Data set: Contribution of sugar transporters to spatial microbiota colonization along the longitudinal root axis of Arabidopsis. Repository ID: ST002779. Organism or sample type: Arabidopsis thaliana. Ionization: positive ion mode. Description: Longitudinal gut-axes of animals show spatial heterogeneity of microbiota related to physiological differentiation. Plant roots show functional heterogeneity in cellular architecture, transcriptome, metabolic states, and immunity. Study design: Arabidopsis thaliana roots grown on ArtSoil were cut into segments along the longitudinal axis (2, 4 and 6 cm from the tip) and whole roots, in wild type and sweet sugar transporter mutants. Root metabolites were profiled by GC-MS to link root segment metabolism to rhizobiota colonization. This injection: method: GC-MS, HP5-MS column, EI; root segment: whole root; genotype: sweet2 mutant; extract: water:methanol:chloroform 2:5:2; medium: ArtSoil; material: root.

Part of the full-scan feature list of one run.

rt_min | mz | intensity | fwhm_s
9.52 | 114.1 | 2.4e4 | 1
9.52 | 84.1 | 2.4e4 | 1
9.60 | 204.1 | 4.8e5 | 1
9.60 | 218.1 | 2.8e5 | 1
9.60 | 73.1 | 1.7e5 | 2
9.60 | 100.1 | 5.1e4 | 2
9.60 | 188.1 | 4.4e4 | 1
9.60 | 278.1 | 3.4e4 | 1
9.60 | 306.1 | 2.2e4 | 1
9.60 | 116.0 | 1.8e4 | 2
9.60 | 189.1 | 1.7e4 | 2
9.60 | 133.0 | 1.7e4 | 2
9.65 | 156.1 | 5.7e4 | 1
9.72 | 141.1 | 1.9e4 | 1
9.83 | 201.1 | 2.6e4 | 1
9.90 | 218.1 | 2.0e5 | 2
9.90 | 219.1 | 1.9e5 | 2
9.90 | 73.1 | 1.5e5 | 2
9.90 | 117.1 | 1.0e5 | 1
9.90 | 291.1 | 7.5e4 | 2
9.90 | 292.1 | 4.8e4 | 1
9.90 | 101.1 | 4.4e4 | 1
9.90 | 100.1 | 2.3e4 | 2
9.90 | 129.0 | 2.3e4 | 1
9.90 | 131.0 | 1.7e4 | 2
9.90 | 293.1 | 1.7e4 | 2
9.90 | 128.1 | 2.7e4 | 2
9.91 | 99.1 | 3.0e4 | 2
9.91 | 113.1 | 1.7e4 | 2
9.91 | 71.1 | 1.3e5 | 2
9.91 | 85.1 | 9.7e4 | 2
9.91 | 70.1 | 2.4e4 | 2
9.91 | 198.2 | 2.1e4 | 2
9.91 | 127.1 | 2.1e4 | 2
9.91 | 84.1 | 1.8e4 | 2
9.99 | 221.1 | 3.6e4 | 2
10.04 | 201.1 | 3.2e4 | 2
10.22 | 73.1 | 4.0e4 | 2
10.22 | 160.1 | 3.6e4 | 2
10.22 | 130.0 | 1.7e4 | 2
10.46 | 243.1 | 1.8e4 | 2
10.79 | 211.0 | 2.7e4 | 1
10.89 | 281.0 | 3.2e4 | 2
10.92 | 133.0 | 3.4e4 | 2
10.93 | 147.1 | 2.9e5 | 2
10.93 | 73.1 | 2.2e5 | 2
10.93 | 233.1 | 1.1e5 | 2
10.93 | 245.1 | 5.8e4 | 2
10.93 | 189.1 | 4.4e4 | 2
10.93 | 190.1 | 3.8e4 | 2
10.93 | 191.1 | 2.9e4 | 2
10.93 | 175.0 | 2.7e4 | 2
10.93 | 335.1 | 2.6e4 | 2
10.93 | 265.1 | 2.0e4 | 2
10.93 | 307.1 | 1.9e4 | 2
10.93 | 101.0 | 1.8e4 | 2
11.03 | 73.1 | 4.9e4 | 2
11.03 | 116.0 | 2.0e4 | 2
11.03 | 117.1 | 3.0e4 | 2
11.11 | 159.1 | 1.6e5 | 2
11.11 | 73.1 | 9.1e4 | 2
11.11 | 83.1 | 8.6e4 | 2
11.11 | 155.1 | 8.6e4 | 2
11.11 | 97.1 | 7.8e4 | 2
11.11 | 75.0 | 6.7e4 | 2
11.11 | 216.1 | 5.9e4 | 2
11.11 | 245.1 | 5.1e4 | 2
11.11 | 215.1 | 5.0e4 | 2
11.11 | 143.0 | 4.7e4 | 2
11.11 | 69.1 | 3.8e4 | 2
11.11 | 117.0 | 3.4e4 | 2
11.11 | 213.1 | 2.2e4 | 2
11.11 | 125.1 | 2.1e4 | 2
11.11 | 111.1 | 2.0e4 | 2
11.11 | 127.1 | 1.9e4 | 2
11.11 | 139.1 | 3.2e4 | 2
11.11 | 231.1 | 2.3e4 | 2
11.23 | 176.1 | 1.8e4 | 2
11.23 | 217.1 | 3.3e4 | 2
11.25 | 232.1 | 3.5e5 | 2
11.25 | 218.1 | 6.3e4 | 2
11.25 | 100.0 | 4.9e4 | 2
11.25 | 202.0 | 2.8e4 | 2
11.25 | 188.1 | 2.7e4 | 2
11.25 | 73.1 | 1.7e5 | 3
11.27 | 156.1 | 5.3e5 | 2
11.27 | 258.1 | 6.2e4 | 2
11.27 | 230.1 | 4.6e4 | 2
11.28 | 84.0 | 3.1e4 | 2
11.33 | 174.1 | 3.3e5 | 2
11.33 | 304.1 | 1.1e5 | 2
11.33 | 73.1 | 7.7e4 | 2
11.33 | 86.1 | 2.1e4 | 2
11.33 | 216.1 | 1.9e4 | 2
11.33 | 246.1 | 1.7e4 | 2
11.39 | 155.1 | 4.5e4 | 2
11.39 | 97.1 | 4.2e4 | 2
11.39 | 229.1 | 2.1e4 | 2
11.39 | 245.1 | 2.0e4 | 2
11.39 | 231.1 | 2.0e4 | 2
11.39 | 159.1 | 1.9e4 | 2
11.39 | 157.0 | 1.8e4 | 2
11.39 | 83.1 | 1.7e4 | 2
11.39 | 173.1 | 5.9e4 | 2
11.39 | 117.0 | 3.0e4 | 2
11.39 | 213.1 | 1.7e4 | 2
11.40 | 314.1 | 1.8e4 | 2
11.46 | 278.2 | 7.1e4 | 2
11.46 | 263.2 | 4.4e5 | 2
11.46 | 73.1 | 7.1e4 | 3
11.51 | 239.0 | 2.3e4 | 2
11.60 | 220.1 | 2.0e4 | 1
11.60 | 218.1 | 1.7e4 | 2
11.62 | 221.1 | 2.1e4 | 2
11.69 | 217.1 | 1.8e4 | 2
11.79 | 383.2 | 2.4e4 | 2
11.79 | 363.1 | 2.2e4 | 2
11.80 | 148.1 | 2.3e5 | 2
11.80 | 174.1 | 1.0e5 | 2
11.80 | 133.1 | 1.9e4 | 2
11.93 | 159.1 | 2.6e4 | 2
11.93 | 73.1 | 5.4e4 | 3
11.94 | 306.1 | 2.3e4 | 2
11.94 | 117.0 | 2.1e4 | 2
11.94 | 205.1 | 2.1e4 | 2
11.99 | 211.0 | 2.0e4 | 4
12.04 | 342.1 | 3.8e4 | 1
12.04 | 239.0 | 2.8e4 | 1
12.18 | 246.1 | 2.5e5 | 2
12.18 | 73.1 | 7.6e4 | 2
12.18 | 128.1 | 4.9e4 | 2
12.18 | 156.0 | 3.6e4 | 2
12.18 | 230.1 | 2.5e4 | 2
12.18 | 348.1 | 1.9e4 | 2
12.28 | 218.1 | 1.9e4 | 2
12.50 | 355.1 | 3.4e4 | 2
12.67 | 73.1 | 1.1e5 | 2
12.67 | 231.1 | 8.0e4 | 2
12.67 | 116.1 | 8.0e4 | 2
12.67 | 132.1 | 4.4e4 | 2
12.67 | 188.1 | 4.0e4 | 2
12.67 | 141.1 | 3.9e4 | 2
12.67 | 117.1 | 2.4e4 | 2
12.67 | 131.0 | 2.1e4 | 2
12.67 | 218.1 | 1.8e4 | 2
12.82 | 103.1 | 1.8e4 | 2
12.82 | 217.1 | 1.9e4 | 2
12.86 | 173.1 | 5.4e4 | 2
12.86 | 156.1 | 3.4e4 | 2
12.86 | 155.1 | 3.0e4 | 2
12.90 | 268.1 | 2.8e4 | 2
12.90 | 199.1 | 2.2e4 | 1
12.91 | 277.2 | 3.9e4 | 2
12.91 | 292.2 | 1.8e4 | 2
12.96 | 97.1 | 2.3e4 | 2
13.02 | 100.1 | 3.5e4 | 2
13.04 | 204.1 | 1.1e5 | 2
13.04 | 217.1 | 1.1e5 | 2
13.04 | 73.1 | 9.6e4 | 2
13.04 | 333.2 | 3.2e4 | 1
13.04 | 191.1 | 2.3e4 | 2
13.04 | 129.0 | 1.9e4 | 2
13.04 | 189.1 | 1.7e4 | 1
13.25 | 73.1 | 1.5e5 | 2
13.25 | 203.1 | 3.2e4 | 2
13.25 | 227.1 | 2.8e4 | 2
13.25 | 191.1 | 1.9e4 | 2
13.25 | 317.1 | 1.7e4 | 2
13.26 | 217.1 | 2.0e5 | 2
13.26 | 205.1 | 1.1e5 | 2
13.26 | 319.1 | 9.5e4 | 2
13.26 | 103.1 | 7.4e4 | 2
13.26 | 307.1 | 6.3e4 | 2
13.26 | 218.1 | 5.7e4 | 2
13.26 | 129.1 | 5.5e4 | 2
13.26 | 189.1 | 4.3e4 | 2
13.26 | 204.1 | 4.1e4 | 2
13.26 | 117.0 | 3.1e4 | 2
13.26 | 219.1 | 2.2e4 | 2
13.26 | 156.0 | 2.1e4 | 2
13.26 | 133.0 | 2.1e4 | 2
13.26 | 277.1 | 1.9e4 | 2
13.26 | 332.1 | 1.7e4 | 2
13.26 | 101.0 | 2.0e4 | 2
13.27 | 186.1 | 8.6e4 | 2
13.27 | 155.0 | 7.8e4 | 2
13.27 | 128.0 | 4.9e4 | 2
13.27 | 146.1 | 2.5e4 | 2
13.27 | 171.0 | 2.9e4 | 2
13.27 | 127.0 | 2.0e4 | 5
13.42 | 117.0 | 2.0e4 | 2
13.52 | 292.1 | 2.2e4 | 2
13.52 | 217.1 | 4.6e4 | 2
13.52 | 333.1 | 2.6e4 | 2
13.52 | 205.1 | 4.0e4 | 2
13.52 | 103.0 | 2.1e4 | 3
13.53 | 299.1 | 9.1e4 | 1
13.53 | 357.1 | 8.8e4 | 1
13.53 | 315.1 | 2.6e4 | 1
13.53 | 445.2 | 1.9e4 | 1
13.56 | 156.1 | 6.7e5 | 2
13.56 | 155.1 | 2.9e5 | 2
13.56 | 73.1 | 2.8e5 | 2
13.56 | 245.1 | 2.2e5 | 2
13.56 | 75.0 | 9.9e4 | 3
13.56 | 203.1 | 9.0e4 | 2
13.56 | 347.2 | 5.8e4 | 2
13.56 | 131.0 | 5.5e4 | 2
13.56 | 128.1 | 5.3e4 | 2
13.56 | 229.1 | 3.8e4 | 2
13.56 | 74.1 | 3.6e4 | 2
13.56 | 145.1 | 3.4e4 | 2
13.56 | 149.0 | 3.0e4 | 5
13.56 | 126.1 | 2.6e4 | 2
13.56 | 227.1 | 2.6e4 | 2
13.56 | 100.0 | 2.5e4 | 2
13.56 | 114.1 | 2.4e4 | 2
13.56 | 204.1 | 2.4e4 | 2
13.56 | 230.1 | 2.3e4 | 2
13.56 | 139.0 | 2.3e4 | 2
13.56 | 116.0 | 2.1e4 | 2
13.56 | 362.2 | 2.1e4 | 2
13.56 | 301.1 | 2.0e4 | 3
13.56 | 129.1 | 1.9e4 | 5
13.56 | 115.0 | 1.9e4 | 2
13.56 | 273.1 | 1.9e4 | 2
13.56 | 130.1 | 1.8e4 | 2
13.56 | 142.1 | 1.7e4 | 2
13.56 | 133.0 | 2.7e4 | 2
13.56 | 257.1 | 1.8e4 | 2
13.57 | 232.1 | 3.2e4 | 2
13.57 | 217.1 | 2.7e5 | 1
13.57 | 218.1 | 7.8e4 | 2
13.57 | 219.1 | 3.1e4 | 2
13.57 | 191.1 | 1.7e4 | 2
13.58 | 450.2 | 2.5e4 | 2
13.74 | 292.1 | 2.4e4 | 2
13.84 | 334.2 | 2.4e4 | 2
13.89 | 429.1 | 3.0e4 | 2
13.97 | 204.1 | 3.4e4 | 2
13.97 | 191.1 | 1.7e4 | 2
14.01 | 273.1 | 1.8e5 | 2
14.01 | 73.1 | 9.7e4 | 2
14.01 | 347.1 | 4.8e4 | 2
14.01 | 375.1 | 4.3e4 | 2
14.01 | 363.1 | 4.2e4 | 2
14.01 | 211.0 | 2.3e4 | 2
14.01 | 465.2 | 2.0e4 | 2
14.08 | 258.2 | 4.4e4 | 2
14.08 | 117.0 | 2.0e4 | 4
14.09 | 285.2 | 2.0e4 | 2
14.28 | 217.1 | 2.1e4 | 3
14.28 | 73.1 | 3.5e5 | 2
14.28 | 173.0 | 3.2e5 | 2
14.28 | 157.0 | 2.3e5 | 2
14.28 | 129.0 | 7.4e4 | 2
14.28 | 246.1 | 4.7e4 | 2
14.28 | 133.0 | 3.6e4 | 2
14.28 | 231.1 | 3.5e4 | 2
14.28 | 89.0 | 2.9e4 | 2
14.28 | 117.0 | 2.9e4 | 2
14.29 | 316.1 | 2.1e5 | 2
14.29 | 245.1 | 1.2e5 | 2
14.29 | 290.1 | 3.6e4 | 2
14.29 | 103.0 | 2.4e4 | 2
14.29 | 143.0 | 2.3e4 | 2
14.29 | 247.1 | 2.1e4 | 2
14.36 | 264.1 | 1.8e4 | 2
14.44 | 228.1 | 2.4e4 | 2
14.50 | 173.0 | 6.4e4 | 2
14.50 | 157.0 | 4.4e4 | 2
14.50 | 316.1 | 3.7e4 | 2
14.50 | 245.1 | 1.7e4 | 2
14.51 | 73.1 | 9.6e4 | 4
14.53 | 103.0 | 6.4e4 | 2
14.53 | 217.1 | 8.7e4 | 2
14.53 | 307.1 | 6.7e4 | 2
14.58 | 275.1 | 2.5e4 | 2
14.59 | 205.1 | 4.2e4 | 2
14.59 | 219.1 | 2.2e4 | 2
14.59 | 292.1 | 2.0e4 | 2
14.59 | 247.1 | 1.8e4 | 2
14.59 | 157.0 | 1.7e4 | 2
14.59 | 217.1 | 7.3e4 | 3
14.59 | 261.1 | 4.2e4 | 2
14.59 | 133.0 | 2.1e4 | 2
14.60 | 331.1 | 3.0e5 | 2
14.60 | 73.1 | 2.6e5 | 2
14.60 | 188.1 | 1.1e5 | 2
14.60 | 431.2 | 8.3e4 | 2
14.60 | 446.2 | 8.2e4 | 1
14.60 | 187.1 | 8.0e4 | 2
14.60 | 243.1 | 6.9e4 | 2
14.60 | 189.1 | 6.4e4 | 2
14.60 | 100.0 | 5.6e4 | 2
14.60 | 201.1 | 4.0e4 | 2
14.60 | 316.1 | 3.4e4 | 2
14.60 | 171.1 | 3.1e4 | 2
14.60 | 146.1 | 3.0e4 | 2
14.60 | 357.1 | 2.8e4 | 1
14.60 | 173.1 | 2.5e4 | 2
14.60 | 356.2 | 2.2e4 | 2
14.60 | 245.1 | 2.1e4 | 2
14.60 | 190.1 | 1.9e4 | 2
14.60 | 130.0 | 1.9e4 | 2
14.60 | 258.1 | 1.7e4 | 2
14.60 | 330.1 | 2.1e4 | 2
14.61 | 103.0 | 4.3e4 | 3
14.61 | 307.1 | 5.1e4 | 2
14.64 | 518.3 | 4.0e4 | 2
14.64 | 428.2 | 2.4e4 | 2
14.68 | 191.1 | 5.7e4 | 2
14.68 | 204.1 | 1.3e5 | 2
14.75 | 102.1 | 1.8e4 | 2
14.75 | 319.2 | 2.6e6 | 2
14.75 | 205.1 | 1.7e6 | 2
14.75 | 73.1 | 1.2e6 | 2
14.75 | 147.1 | 1.0e6 | 2
14.75 | 160.1 | 8.9e5 | 2
14.75 | 217.1 | 7.0e5 | 2
14.75 | 103.1 | 2.9e5 | 2
14.75 | 157.0 | 2.7e5 | 2
14.75 | 129.0 | 2.4e5 | 2
14.75 | 229.1 | 2.3e5 | 2
14.75 | 117.0 | 2.0e5 | 2
14.75 | 189.1 | 1.7e5 | 2
14.75 | 204.1 | 1.7e5 | 2
14.75 | 133.0 | 1.6e5 | 2
14.75 | 307.1 | 1.0e5 | 2
14.75 | 191.1 | 9.3e4 | 2
14.75 | 231.1 | 9.2e4 | 2
14.75 | 305.1 | 8.5e4 | 2
14.75 | 364.2 | 8.2e4 | 2
14.75 | 89.0 | 6.4e4 | 2
14.75 | 274.1 | 6.3e4 | 2
14.75 | 131.0 | 5.8e4 | 2
14.75 | 216.1 | 5.2e4 | 2
14.75 | 130.1 | 5.1e4 | 2
14.75 | 201.1 | 4.3e4 | 2
14.75 | 190.1 | 4.3e4 | 2
14.75 | 163.0 | 4.2e4 | 2
14.75 | 221.1 | 4.1e4 | 2
14.75 | 234.1 | 3.5e4 | 2
14.75 | 306.1 | 3.4e4 | 2
14.75 | 143.0 | 3.3e4 | 2
14.75 | 232.1 | 3.2e4 | 2
14.75 | 300.1 | 3.0e4 | 2
14.75 | 100.1 | 2.9e4 | 2
14.75 | 101.0 | 2.7e4 | 2
14.75 | 177.1 | 2.6e4 | 2
14.75 | 246.1 | 2.5e4 | 2
14.75 | 376.2 | 2.4e4 | 2
14.75 | 210.1 | 2.1e4 | 2
14.75 | 175.0 | 2.1e4 | 2
14.75 | 343.1 | 2.0e4 | 2
14.75 | 114.0 | 2.0e4 | 2
14.75 | 173.0 | 2.0e4 | 2
14.75 | 186.1 | 1.7e4 | 2
14.75 | 145.0 | 1.7e4 | 2
14.75 | 172.1 | 1.7e4 | 2
14.75 | 366.2 | 1.7e4 | 2
14.75 | 291.1 | 1.0e5 | 2
14.75 | 277.1 | 8.1e4 | 2
14.75 | 262.1 | 6.0e4 | 2
14.75 | 233.1 | 5.2e4 | 2
14.75 | 365.2 | 3.9e4 | 2
14.75 | 374.2 | 2.9e4 | 2
14.75 | 244.1 | 2.8e4 | 2
14.75 | 278.1 | 2.7e4 | 2
14.75 | 269.1 | 2.5e4 | 2
14.75 | 203.1 | 2.4e4 | 2
14.75 | 215.1 | 1.6e4 | 2
14.80 | 174.1 | 2.2e4 | 2
14.91 | 73.1 | 2.9e5 | 2
14.91 | 160.1 | 1.4e5 | 2
14.91 | 217.1 | 1.3e5 | 2
14.91 | 103.0 | 9.6e4 | 2
14.91 | 129.0 | 5.1e4 | 2
14.91 | 133.0 | 4.7e4 | 2
14.91 | 229.1 | 4.3e4 | 2
14.91 | 117.0 | 4.2e4 | 2
14.91 | 233.1 | 2.2e4 | 2
14.91 | 89.0 | 2.1e4 | 2
14.91 | 307.1 | 1.9e4 | 2
14.91 | 191.1 | 1.7e4 | 2
14.91 | 319.2 | 4.6e5 | 2
14.91 | 205.1 | 3.2e5 | 2
14.91 | 157.0 | 5.8e4 | 2
14.91 | 189.0 | 3.5e4 | 2
14.91 | 204.1 | 3.4e4 | 2
14.91 | 149.0 | 3.0e4 | 3
14.91 | 277.1 | 1.8e4 | 2
14.91 | 291.1 | 1.7e4 | 2
14.95 | 218.1 | 5.3e4 | 2
15.07 | 374.1 | 1.0e5 | 2
15.10 | 332.1 | 2.2e4 | 2
15.13 | 281.0 | 3.4e4 | 2
15.13 | 221.1 | 2.1e4 | 2
15.17 | 217.1 | 2.1e4 | 2
15.33 | 189.1 | 1.7e4 | 2
